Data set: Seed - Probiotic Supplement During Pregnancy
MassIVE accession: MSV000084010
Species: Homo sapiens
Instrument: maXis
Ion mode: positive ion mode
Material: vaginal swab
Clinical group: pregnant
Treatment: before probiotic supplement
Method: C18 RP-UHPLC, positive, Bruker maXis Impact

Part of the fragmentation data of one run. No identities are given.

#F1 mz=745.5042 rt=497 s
184.074:7 745.509:100

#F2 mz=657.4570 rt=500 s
654.913:4 657.457:100

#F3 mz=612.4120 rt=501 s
609.341:100 610.346:70 612.413:84

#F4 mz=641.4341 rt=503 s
337.102:5 641.434:100

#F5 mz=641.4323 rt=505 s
311.296:4 641.435:100

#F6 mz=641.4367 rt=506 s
283.260:1 641.435:100

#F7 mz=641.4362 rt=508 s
153.009:1 184.889:1 283.262:1 641.435:100

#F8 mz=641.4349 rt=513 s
184.887:5 641.435:100

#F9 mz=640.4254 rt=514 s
337.102:4 640.429:100

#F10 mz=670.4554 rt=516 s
311.294:5 670.456:100

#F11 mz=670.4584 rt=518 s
667.363:2 670.458:100

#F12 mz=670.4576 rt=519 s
184.888:1 365.136:1 670.457:100

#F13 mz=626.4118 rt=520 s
477.991:2 478.999:4 541.011:9 542.016:3 559.017:2 622.027:3 623.035:100 624.036:30 626.414:15

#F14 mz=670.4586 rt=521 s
669.454:1 669.951:1 670.357:2 670.458:100

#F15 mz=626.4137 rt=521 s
456.994:3 540.005:6 541.010:9 542.023:2 559.025:3 623.034:100 624.038:25 626.413:12

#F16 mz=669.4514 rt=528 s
311.296:5 423.310:4 667.410:4 669.449:100

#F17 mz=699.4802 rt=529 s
698.503:3 699.477:100

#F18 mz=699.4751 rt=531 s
699.479:100

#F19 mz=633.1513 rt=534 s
207.034:1 223.065:1 225.057:2 267.001:1 268.006:1 268.986:1 281.051:1 286.013:1 287.013:1 299.068:1 301.062:1 343.024:1 355.071:2 356.067:2 357.066:2 358.066:1 359.075:1 431.082:1 633.151:100

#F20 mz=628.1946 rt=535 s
149.045:9 207.030:18 223.064:45 225.060:14 267.000:37 267.997:13 281.051:20 282.055:7 285.008:21 286.009:8 287.013:7 297.079:11 299.060:33 300.061:10 341.020:24 355.069:100 356.069:35 357.067:19 359.028:14 371.099:13 429.088:13 625.037:9

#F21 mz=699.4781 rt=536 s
184.074:1 184.891:1 447.290:1 699.480:100

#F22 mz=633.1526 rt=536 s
357.074:6 633.153:100

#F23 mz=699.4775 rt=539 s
184.075:6 697.471:4 699.476:100

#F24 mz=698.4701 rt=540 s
184.072:6 184.889:8 698.469:100

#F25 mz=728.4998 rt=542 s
724.983:3 725.479:3 728.499:100

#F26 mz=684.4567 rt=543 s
337.101:4 661.466:10 661.965:5 680.939:19 681.450:12 681.946:7 684.454:100

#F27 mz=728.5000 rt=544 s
284.819:1 725.487:1 726.167:1 726.508:1 728.500:100

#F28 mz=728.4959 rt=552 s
337.110:5 686.441:4 725.496:12 725.830:10 726.167:8 726.479:5 728.497:100

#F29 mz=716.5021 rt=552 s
233.295:6 387.233:8 445.282:8 503.323:5 690.476:5 690.978:6 713.478:100 713.977:66 714.475:40 714.977:12

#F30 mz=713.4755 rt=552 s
503.325:8 690.461:5 713.475:100

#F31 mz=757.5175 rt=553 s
184.071:7 757.521:100

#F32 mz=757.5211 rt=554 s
337.107:2 757.520:100

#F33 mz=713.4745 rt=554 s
184.890:4 284.814:7 690.468:5 713.472:100

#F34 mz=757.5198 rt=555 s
184.075:3 446.694:1 757.518:100

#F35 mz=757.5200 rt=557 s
184.073:2 757.520:100

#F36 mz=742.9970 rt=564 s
115.074:13 117.091:5 445.279:7 621.422:8 679.476:6 719.489:8 719.996:6 720.497:5 742.998:100

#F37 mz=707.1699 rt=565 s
184.074:1 223.064:1 224.062:1 225.061:1 267.999:1 281.052:1 283.044:1 285.010:1 299.063:1 342.024:1 343.016:1 355.071:2 356.070:1 357.068:2 358.069:1 361.026:1 365.143:1 371.106:1 430.087:1 431.090:1 707.170:100

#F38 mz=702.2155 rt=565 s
73.047:13 149.046:9 184.072:21 207.034:10 223.065:36 224.064:9 267.000:28 281.050:34 282.051:9 285.010:22 286.007:9 297.080:9 299.060:23 341.020:26 355.071:100 356.069:34 357.073:16 359.028:40 361.030:14 371.100:24 429.090:30 431.086:9

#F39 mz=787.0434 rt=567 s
166.126:1 184.074:3 337.109:2 679.472:1 783.542:6 783.876:8 784.204:5 784.538:3 785.532:2 787.042:100

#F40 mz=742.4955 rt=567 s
741.490:5 742.498:100

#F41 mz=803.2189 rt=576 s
802.556:5 802.892:54 803.222:100 803.557:52

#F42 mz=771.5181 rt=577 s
99.079:4 115.072:3 117.091:3 190.902:3 331.208:3 388.241:3 447.292:5 505.336:6 525.352:4 621.414:4 748.521:6 749.024:4 771.518:100

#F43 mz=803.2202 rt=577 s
389.243:6 447.294:4 619.410:4 795.533:4 803.221:100

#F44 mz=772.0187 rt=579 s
284.812:5 337.102:6 772.018:100

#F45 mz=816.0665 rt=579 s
337.107:2 814.560:5 816.065:100

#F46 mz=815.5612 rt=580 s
814.553:3 814.996:1 815.058:4 815.211:1 815.379:1 815.563:100 815.700:1 815.911:1 815.965:1

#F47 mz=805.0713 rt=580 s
99.079:8 115.075:7 117.090:20 157.103:12 157.121:14 175.132:17 186.121:8 313.201:11 314.199:7 389.252:30 447.289:22 505.334:27 563.378:23 564.381:9 621.417:17 679.456:17 737.502:15 738.512:7 795.546:13 802.886:80 803.219:98 803.555:100

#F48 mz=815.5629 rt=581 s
814.553:7 814.896:1 815.058:4 815.563:100 815.675:1 815.798:1

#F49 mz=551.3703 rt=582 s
174.069:7 447.289:8 551.371:100

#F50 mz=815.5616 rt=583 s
621.418:1 679.460:1 815.562:100

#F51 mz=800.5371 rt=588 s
81.031:6 115.073:5 117.089:10 175.132:12 197.118:4 215.145:4 233.175:4 331.212:8 389.250:8 445.275:6 446.289:4 447.294:10 505.334:13 563.380:10 564.387:6 621.418:10 622.425:4 677.449:4 679.459:7 680.465:5 737.501:9 800.540:100

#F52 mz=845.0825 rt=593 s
445.274:1 447.289:1 841.580:1 841.914:2 842.899:1 843.248:1 843.576:9 845.084:100

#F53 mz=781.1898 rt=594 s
99.080:2 117.089:1 223.064:2 224.061:1 225.062:1 268.003:1 281.051:2 282.052:2 283.054:1 285.006:2 299.063:2 301.059:2 341.023:2 342.018:2 343.015:2 355.067:5 356.071:3 357.068:3 372.097:1 373.097:2 431.084:2 781.190:100

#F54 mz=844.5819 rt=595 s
337.105:1 783.178:1 784.191:1 785.201:1 841.575:1 841.921:1 842.274:1 842.586:1 844.583:100

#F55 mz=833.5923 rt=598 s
99.080:30 115.074:27 117.090:87 157.102:42 157.120:23 175.132:54 186.123:42 233.175:30 313.198:23 331.206:20 389.250:66 447.293:100 448.292:24 505.335:69 563.377:68 621.419:55 622.423:20 679.463:62 737.503:53 795.548:54 830.060:39 830.563:36

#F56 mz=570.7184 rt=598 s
249.069:3 570.716:100

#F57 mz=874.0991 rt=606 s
190.901:2 337.108:1 365.146:2 871.576:1 872.591:13 874.106:100

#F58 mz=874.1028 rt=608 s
190.905:1 337.102:1 872.595:13 874.104:100

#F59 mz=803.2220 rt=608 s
175.066:2 438.278:2 803.221:100

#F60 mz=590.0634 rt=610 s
117.958:4 177.127:3 249.063:3 365.145:2 559.020:2 587.536:3 590.064:100

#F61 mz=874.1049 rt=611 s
175.133:1 190.902:1 284.813:1 872.596:9 874.106:100

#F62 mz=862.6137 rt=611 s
81.031:22 117.090:100 157.103:32 157.120:23 175.132:72 186.123:32 190.901:20 233.172:34 331.211:25 389.252:68 447.292:87 505.333:48 506.342:24 563.378:56 621.423:45 679.463:50 737.504:44 795.547:46 853.591:27 854.588:21 859.083:48 859.581:28

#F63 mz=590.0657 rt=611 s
142.938:2 177.126:3 233.115:2 262.134:2 365.138:3 481.225:1 505.335:2 563.379:2 590.065:100
